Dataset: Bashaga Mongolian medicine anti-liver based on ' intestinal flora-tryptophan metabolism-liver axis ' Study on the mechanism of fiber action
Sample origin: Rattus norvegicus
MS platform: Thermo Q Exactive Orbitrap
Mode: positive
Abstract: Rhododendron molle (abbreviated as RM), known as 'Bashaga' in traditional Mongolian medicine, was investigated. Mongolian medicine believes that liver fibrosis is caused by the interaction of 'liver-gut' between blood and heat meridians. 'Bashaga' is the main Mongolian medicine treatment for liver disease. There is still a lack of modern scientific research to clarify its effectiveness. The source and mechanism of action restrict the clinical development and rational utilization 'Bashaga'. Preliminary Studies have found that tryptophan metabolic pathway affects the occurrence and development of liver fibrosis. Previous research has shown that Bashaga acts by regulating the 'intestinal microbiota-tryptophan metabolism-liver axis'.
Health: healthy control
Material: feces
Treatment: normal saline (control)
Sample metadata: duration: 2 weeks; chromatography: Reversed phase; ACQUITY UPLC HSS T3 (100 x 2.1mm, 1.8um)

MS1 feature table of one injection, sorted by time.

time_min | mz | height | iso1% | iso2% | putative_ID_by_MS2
9.22 | 281.2476 | 4.1e6 | - | - | C18H33O2+
9.22 | 820.5989 | 3.8e6 | 44 | 11 |
9.22 | 253.2527 | 3.4e6 | - | - | C17H33O+
9.22 | 263.2371 | 2.6e6 | - | - |
9.26 | 380.3008 | 2.2e6 | - | - |
9.29 | 441.3731 | 1.6e8 | 33 | 6 | C30H49O2+
9.29 | 423.3623 | 9.6e7 | 33 | 6 |
9.29 | 455.3345 | 2.3e7 | 27 | 3 | C24H48NaO6+
9.29 | 405.3518 | 5.9e6 | 29 | - |
9.29 | 466.3297 | 4.8e6 | 21 | - |
9.29 | 217.1953 | 4.5e6 | 14 | - | C16H25+
9.29 | 776.5727 | 4.2e6 | 41 | 9 | C38H82NO14+
9.29 | 203.1797 | 3.7e6 | 14 | - | C15H23+
9.29 | 221.1902 | 3.1e6 | - | - |
9.29 | 219.1745 | 2.9e6 | - | - |
9.29 | 383.3311 | 2.8e6 | - | - | C27H43O+
9.29 | 189.1640 | 2.5e6 | - | - |
9.29 | 207.1746 | 2.2e6 | - | - |
9.29 | 247.2058 | 2.2e6 | - | - |
9.29 | 233.1902 | 2.1e6 | - | - |
9.29 | 177.1640 | 2.0e6 | - | - |
9.29 | 482.3996 | 1.9e6 | - | - |
9.33 | 732.5467 | 6.0e6 | 39 | 9 | C36H78NO13+
9.36 | 688.5206 | 5.8e6 | 41 | 9 |
9.40 | 340.2850 | 2.8e6 | 20 | - | C20H38NO3+
9.40 | 317.2689 | 1.9e6 | - | - |
9.44 | 110.0206 | 7.6e6 | - | - |
9.44 | 644.4944 | 6.6e6 | 39 | 9 |
9.44 | 280.2637 | 2.7e6 | 17 | - |
9.47 | 600.4685 | 8.8e6 | 30 | 7 | Polidocanol, C30H62O10 [M+NH4]+
9.47 | 293.2477 | 3.0e6 | - | - |
9.51 | 556.4424 | 7.8e6 | 33 | - |
9.55 | 512.4163 | 3.9e6 | 34 | 7 |
9.58 | 468.3901 | 3.0e6 | 28 | - |
9.61 | 300.2900 | 1.8e7 | 18 | - | Palmitoylethanolamide, C18H37NO2 [M+H]+
9.61 | 407.3160 | 9.4e6 | 28 | - | C25H43O4+
9.61 | 424.3640 | 2.7e6 | 21 | - |
9.61 | 591.3661 | 2.4e6 | 29 | - |
9.65 | 263.2372 | 3.1e7 | 18 | - | C18H31O+
9.65 | 355.2845 | 3.0e7 | 21 | - | C21H39O4+
9.65 | 337.2739 | 2.9e7 | 24 | - |
9.65 | 245.2266 | 1.0e7 | 16 | - | C18H29+
9.65 | 226.6191 | 4.5e6 | - | - |
9.65 | 247.1325 | 3.1e6 | 25 | - |
9.65 | 570.4215 | 2.3e6 | 31 | - |
9.65 | 319.2845 | 2.0e6 | - | - | Triethylene Glycol Monododecyl Ether, C18H38O4 [M+H]+
9.65 | 341.2665 | 1.9e6 | - | - |
9.69 | 379.3209 | 1.9e6 | - | - | C24H43O3+
9.72 | 526.3955 | 2.5e6 | - | - | C26H56NO9+
9.76 | 439.3574 | 4.7e7 | 32 | - |
9.76 | 421.3468 | 1.3e7 | 35 | - |
9.76 | 479.3138 | 3.5e6 | 33 | - |
9.79 | 279.2322 | 4.8e6 | 19 | - | C18H31O2+
9.79 | 482.3693 | 3.5e6 | 29 | - |
9.79 | 335.1519 | 2.2e6 | - | - |
9.83 | 462.2747 | 1.8e6 | 36 | - |
9.87 | 263.2373 | 1.6e7 | 17 | - | C18H31O+
9.87 | 313.2740 | 1.0e7 | 19 | - |
9.87 | 355.2846 | 8.6e6 | 23 | 6 | C21H39O4+
9.87 | 281.2478 | 6.9e6 | 18 | - | C18H33O2+
9.87 | 245.2266 | 5.0e6 | - | - | C18H29+
9.87 | 438.3431 | 4.6e6 | - | - |
9.87 | 226.6192 | 2.6e6 | - | - |
9.87 | 247.1325 | 2.4e6 | 27 | - |
9.87 | 427.3036 | 2.1e6 | - | - |
9.87 | 633.4707 | 1.9e6 | - | - |
9.87 | 443.2983 | 1.9e6 | 29 | - |
9.94 | 309.2427 | 7.7e6 | 21 | - |
9.94 | 331.2246 | 5.2e6 | 21 | - |
9.94 | 394.3167 | 4.1e6 | 23 | - | C20H44NO6+
9.94 | 277.2165 | 2.9e6 | 18 | - | C18H29O2+
9.94 | 399.2721 | 2.4e6 | 16 | - |
9.97 | 326.3056 | 1.7e7 | 20 | - |
10.01 | 295.2634 | 8.4e6 | 22 | - |
10.04 | 141.9836 | 9.7e6 | - | - |
10.04 | 131.5338 | 6.8e6 | - | - |
10.04 | 294.2794 | 3.1e6 | 20 | - |
10.04 | 446.2647 | 2.0e6 | 54 | - |
10.04 | 350.2904 | 1.9e6 | - | - |
10.04 | 355.2458 | 1.8e6 | - | - |
10.14 | 329.2478 | 1.8e6 | - | - | C22H33O2+
10.18 | 417.3002 | 4.6e6 | - | - | C26H41O4+
10.18 | 112.5201 | 1.9e6 | - | - |
10.21 | 256.2637 | 3.8e6 | - | - |
10.21 | 393.3365 | 3.6e6 | 27 | - | C25H45O3+
10.21 | 156.9909 | 3.6e6 | - | - |
10.21 | 183.0102 | 3.2e6 | - | - |
10.21 | 393.2999 | 2.0e6 | - | - |
10.25 | 139.9881 | 3.5e7 | 5 | 40 |
10.25 | 131.5338 | 1.1e7 | - | - |
10.25 | 375.3260 | 8.8e6 | 28 | - |
10.25 | 181.0147 | 8.2e6 | - | - |
10.25 | 309.2425 | 2.3e6 | - | - | C19H33O3+
10.25 | 120.0259 | 2.0e6 | - | - |
10.29 | 111.0207 | 6.3e7 | - | - |
10.29 | 448.2950 | 5.7e6 | 32 | - |
10.29 | 111.5224 | 5.4e6 | - | - |
10.29 | 207.0177 | 4.4e6 | 9 | 40 |
10.29 | 113.0172 | 3.3e6 | - | - |
10.29 | 426.3130 | 3.2e6 | 29 | 30 |
10.29 | 338.3419 | 2.7e6 | 21 | - | C22H43NO [M+H]+
10.29 | 313.2738 | 2.0e6 | - | - |
10.29 | 143.9811 | 1.9e6 | - | - |
10.32 | 423.3623 | 2.5e7 | 33 | - |
10.32 | 154.9904 | 2.4e7 | 4 | - |
10.32 | 567.4047 | 6.8e6 | 38 | - |
10.32 | 441.3730 | 5.6e6 | 34 | - | C30H49O2+
10.32 | 113.9641 | 5.2e6 | - | - |
10.32 | 169.9775 | 4.6e6 | - | - |
10.32 | 405.3519 | 1.8e6 | - | - |
10.32 | 409.3105 | 1.8e6 | 44 | - |
10.36 | 110.0206 | 5.6e7 | 1 | 42 |
10.36 | 110.5223 | 4.4e6 | - | - |
10.36 | 109.0229 | 3.7e6 | - | - |
10.36 | 311.2581 | 2.8e6 | 23 | - |
10.36 | 333.2402 | 2.0e6 | 25 | - |
10.36 | 109.5221 | 1.9e6 | - | - |
10.39 | 141.9836 | 1.4e7 | - | - |
10.39 | 310.6793 | 4.6e6 | 44 | - |
10.39 | 443.3523 | 3.9e6 | - | - | C29H47O3+
10.39 | 425.3418 | 3.8e6 | 37 | - |
10.39 | 311.6794 | 3.5e6 | 43 | - |
10.39 | 481.3658 | 3.1e6 | - | - |
10.46 | 393.3519 | 5.0e6 | 29 | - |
10.46 | 132.5315 | 4.8e6 | - | - |
10.50 | 124.0873 | 2.7e7 | 7 | - | C6H10N3+
10.50 | 411.3625 | 9.8e6 | 32 | - | C29H47O+
10.50 | 282.2794 | 4.8e6 | - | - |
10.50 | 123.0794 | 2.5e6 | - | - |
10.54 | 186.9813 | 2.3e6 | - | - |
10.54 | 138.9955 | 2.2e6 | - | - |
10.54 | 256.2638 | 2.0e6 | - | - | C16H34NO+
10.54 | 223.9886 | 1.9e6 | - | - |
10.57 | 357.3001 | 1.0e7 | - | - |
10.57 | 182.9855 | 8.5e6 | 5 | 76 |
10.57 | 339.2896 | 8.3e6 | 19 | - |
10.57 | 337.1674 | 7.1e6 | 19 | 39 |
10.57 | 265.2528 | 5.3e6 | 17 | - | C18H33O+
10.61 | 499.3401 | 8.1e6 | 27 | - |
10.61 | 311.2582 | 5.4e6 | 18 | - |
10.61 | 279.2321 | 3.3e6 | 18 | - | C18H31O2+
10.61 | 521.3851 | 2.3e6 | 59 | - |
10.64 | 499.3718 | 4.2e6 | 18 | - |
10.64 | 497.3606 | 3.9e6 | 35 | - |
10.64 | 459.3471 | 2.2e6 | 39 | - |
10.64 | 501.8495 | 2.0e6 | 63 | - |
10.64 | 200.2278 | 1.9e6 | - | - |
10.68 | 477.3589 | 5.8e6 | 49 | - |
10.68 | 621.4701 | 4.2e6 | 43 | - |
10.68 | 483.3660 | 4.1e6 | - | - |
10.68 | 479.8365 | 3.5e6 | 56 | - |
10.68 | 270.2794 | 3.4e6 | 20 | - |
10.68 | 369.2979 | 2.1e6 | - | - |
10.71 | 205.0173 | 5.1e6 | - | - |
10.71 | 455.3458 | 4.7e6 | 50 | - |
10.71 | 457.8234 | 3.9e6 | 61 | - |
10.71 | 892.6569 | 2.5e6 | 48 | - |
10.71 | 163.9908 | 2.2e6 | - | - |
10.75 | 848.6305 | 4.8e6 | 44 | - | C42H90NO15+
10.75 | 435.8103 | 2.8e6 | - | - |
10.79 | 297.2790 | 2.6e7 | 20 | - |
10.79 | 336.2898 | 1.6e7 | 23 | - | C21H38NO2+
10.79 | 265.2528 | 6.7e6 | 20 | - | FA 18:1, C18H34O2 [M+H-H2O]+
10.79 | 247.2422 | 2.3e6 | - | - | C18H31+
10.82 | 804.6042 | 6.8e6 | 43 | - |
10.82 | 483.3817 | 4.3e6 | 34 | - |
10.82 | 809.5592 | 2.9e6 | 43 | - |
10.86 | 760.5778 | 8.2e6 | 44 | - |
10.86 | 765.5332 | 2.4e6 | - | - |
10.89 | 716.5518 | 1.2e7 | 43 | 10 |
10.89 | 591.4599 | 8.8e6 | 37 | - |
10.89 | 569.4780 | 5.7e6 | - | - |
10.89 | 721.5071 | 3.1e6 | 34 | - |
10.93 | 672.5256 | 1.2e7 | 34 | 7 |
10.93 | 677.4810 | 2.6e6 | - | - |
10.97 | 124.0873 | 1.8e7 | 7 | - | C6H10N3+
10.97 | 628.4996 | 1.1e7 | 40 | 6 |
10.97 | 633.4546 | 3.1e6 | 31 | - |
10.97 | 273.2577 | 2.6e6 | - | - | C20H33+
11.00 | 313.2738 | 2.7e6 | - | - |
11.00 | 335.2558 | 2.5e6 | - | - |
11.04 | 584.4734 | 6.5e6 | 34 | - |
11.04 | 589.4284 | 1.8e6 | - | - |
11.07 | 411.3624 | 1.2e8 | 30 | 5 | C29H47O+
11.07 | 393.3518 | 2.2e7 | 28 | 4 |
11.07 | 328.3212 | 1.2e7 | - | - |
11.07 | 540.4476 | 6.0e6 | 30 | - | C28H62NO8+
11.07 | 217.1954 | 6.0e6 | - | - | C16H25+
11.07 | 189.1640 | 5.2e6 | 12 | - | C14H21+
11.07 | 615.4597 | 4.6e6 | 47 | - |
11.07 | 496.4212 | 4.3e6 | 30 | - |
11.07 | 203.1797 | 2.9e6 | - | - | C15H23+
11.07 | 481.3658 | 2.9e6 | - | - |
11.07 | 177.1640 | 2.7e6 | - | - |
11.07 | 545.4026 | 2.6e6 | 33 | - |
11.07 | 501.3764 | 2.5e6 | - | - |
11.07 | 193.1590 | 2.5e6 | - | - |
11.11 | 452.3949 | 2.4e6 | 18 | - |
11.11 | 457.3503 | 2.1e6 | 28 | - |
11.14 | 468.3215 | 6.7e6 | 27 | - |
11.14 | 446.3391 | 5.4e6 | 35 | - |
11.14 | 483.3086 | 2.9e6 | - | - |
11.18 | 308.2950 | 4.4e6 | - | - |
11.18 | 445.3316 | 1.9e6 | - | - |
11.21 | 485.3607 | 1.2e7 | 30 | - |
11.25 | 124.0873 | 3.1e7 | 6 | - | C6H10N3+
11.25 | 123.0795 | 4.3e6 | - | - |
11.25 | 613.4442 | 4.0e6 | 41 | - |
11.25 | 645.4699 | 1.9e6 | 39 | - |
11.32 | 131.1627 | 1.3e7 | - | - |
11.36 | 409.3467 | 3.9e7 | 29 | 4 | C29H45O+
11.36 | 427.3574 | 3.7e7 | 29 | 4 | C29H47O2+
11.36 | 245.1902 | 3.0e6 | - | - | C17H25O+
11.36 | 445.3680 | 1.9e6 | 36 | - | C29H49O3+
11.36 | 403.3576 | 1.8e6 | - | - |
11.39 | 338.3419 | 3.8e6 | 24 | - | C22H43NO [M+H]+
11.43 | 406.3295 | 6.6e6 | 25 | 4 |
11.46 | 128.1437 | 2.9e6 | - | - |
11.53 | 124.0873 | 8.7e7 | 1 | - | C6H10N3+
11.61 | 293.2475 | 3.6e6 | - | - |
11.61 | 107.9673 | 2.4e6 | - | - |
11.68 | 459.3471 | 1.5e7 | 36 | - | C29H47O4+
11.68 | 617.4753 | 3.3e6 | 42 | - |
11.68 | 279.2320 | 2.0e6 | 20 | - | C18H31O2+
11.71 | 112.0184 | 6.7e6 | - | - |
11.79 | 425.3779 | 3.1e6 | - | - | C30H49O+
11.82 | 433.2850 | 2.2e7 | 28 | - |
11.82 | 432.2777 | 6.6e6 | - | - |
11.82 | 417.2540 | 4.0e6 | - | - |
11.82 | 432.3600 | 2.5e6 | 32 | - |
11.82 | 469.3291 | 2.1e6 | 32 | - |
11.86 | 409.3467 | 1.1e7 | 28 | - | C29H45O+
11.86 | 427.3575 | 4.2e6 | 29 | - |
11.89 | 200.2298 | 2.0e6 | - | - |
11.93 | 284.2949 | 4.2e7 | 19 | - |
11.93 | 131.1626 | 1.5e7 | - | - |
11.93 | 102.0919 | 2.6e6 | 10 | - | C5H12NO+
11.96 | 407.3674 | 4.3e6 | 34 | - | C30H47+
11.96 | 465.3707 | 4.0e6 | 31 | - |
11.96 | 425.3415 | 3.1e6 | 34 | - | C29H45O2+
11.96 | 411.3623 | 2.0e6 | 27 | - | C29H47O+
12.11 | 110.0205 | 9.7e6 | - | - |
12.14 | 124.0873 | 2.3e7 | 6 | - |
12.14 | 123.0795 | 4.2e6 | - | - |
12.14 | 310.3106 | 1.9e6 | - | - |
12.25 | 112.0184 | 1.2e7 | - | - |
12.25 | 110.0205 | 1.2e7 | - | - |
12.25 | 131.5337 | 7.0e6 | - | - |
12.32 | 352.2848 | 2.0e6 | - | - | C21H38NO3+
12.32 | 295.2634 | 2.0e6 | - | - |
12.36 | 107.9673 | 3.5e6 | - | - |
12.36 | 463.3550 | 3.3e6 | 40 | - |
12.36 | 201.9758 | 2.7e6 | - | - |
12.36 | 423.3624 | 2.0e6 | 37 | - |
12.43 | 111.0207 | 3.1e7 | - | - |
12.43 | 131.5337 | 7.7e6 | - | - |
12.43 | 583.4932 | 2.8e6 | - | - |
12.47 | 427.3573 | 7.9e6 | 30 | - |
12.47 | 123.0795 | 4.9e6 | - | - |
12.47 | 605.4754 | 3.6e6 | 44 | - |
12.47 | 146.9805 | 3.2e6 | - | - |
12.47 | 446.3729 | 3.1e6 | - | - |
12.54 | 141.9836 | 8.0e6 | - | - |
12.57 | 445.3678 | 6.7e6 | - | - | C29H49O3+
12.57 | 310.3106 | 1.9e6 | - | - |
12.64 | 200.2276 | 2.4e6 | - | - |
12.71 | 124.0873 | 5.0e7 | 7 | - |
12.71 | 123.0795 | 9.2e6 | 7 | 5 |
12.71 | 393.2976 | 7.9e6 | 21 | - |
12.82 | 425.3779 | 2.5e6 | 29 | - | C30H49O+
12.82 | 465.3706 | 1.9e6 | 35 | - |
12.93 | 125.0905 | 8.1e6 | - | - |
